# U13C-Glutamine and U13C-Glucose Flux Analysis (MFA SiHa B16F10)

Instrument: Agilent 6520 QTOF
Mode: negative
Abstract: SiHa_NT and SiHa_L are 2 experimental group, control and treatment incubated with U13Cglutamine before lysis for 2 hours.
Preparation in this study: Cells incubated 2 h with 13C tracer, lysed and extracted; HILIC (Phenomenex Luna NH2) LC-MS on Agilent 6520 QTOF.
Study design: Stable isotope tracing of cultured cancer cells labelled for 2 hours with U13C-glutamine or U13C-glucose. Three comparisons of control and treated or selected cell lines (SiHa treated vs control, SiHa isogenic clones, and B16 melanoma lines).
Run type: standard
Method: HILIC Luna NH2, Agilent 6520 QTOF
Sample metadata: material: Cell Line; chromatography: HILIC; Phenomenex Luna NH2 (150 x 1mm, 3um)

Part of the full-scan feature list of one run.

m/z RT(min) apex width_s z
181.021 1.92 9.1e2 8 -
339.036 1.94 1.6e3 14 -
288.071 1.94 1.2e3 13 -
234.923 1.97 1.3e3 28 -
403.001 1.97 1.1e3 23 -
309.995 1.99 1.4e3 6 -
335.952 1.99 1.2e3 22 -
402.995 1.99 1.1e3 17 -
518.964 1.99 1.0e3 9 -
258.075 2.00 1.1e3 17 -
272.090 2.00 1.0e3 28 -
253.022 2.02 2.0e3 25 -
338.844 2.02 1.1e3 16 -
364.887 2.04 1.5e3 18 -
339.032 2.04 1.3e3 10 -
274.053 2.04 1.2e3 7 -
980.958 2.04 1.2e3 5 -
258.071 2.04 9.6e2 7 -
309.991 2.05 1.6e3 10 -
312.987 2.05 1.4e3 18 -
136.937 2.05 1.2e3 15 -
472.297 2.05 9.8e2 17 -
210.933 2.05 9.7e2 17 -
94.985 2.05 9.5e2 14 -
149.918 2.07 1.9e3 17 -
310.904 2.09 2.3e3 11 -
288.909 2.09 2.1e3 26 1
384.849 2.09 1.0e3 10 -
211.067 2.10 1.4e3 11 -
271.888 2.10 1.1e3 18 -
173.957 2.10 1.0e3 17 -
174.955 2.12 1.6e3 13 -
233.925 2.14 1.9e3 24 -
274.051 2.17 9.7e2 6 -
246.940 2.22 2.2e3 16 -
300.928 2.24 1.6e3 15 -
208.934 2.25 2.2e3 36 -
412.343 2.32 2.4e3 27 -
325.025 2.32 1.1e3 10 -
265.149 2.32 9.8e2 13 -
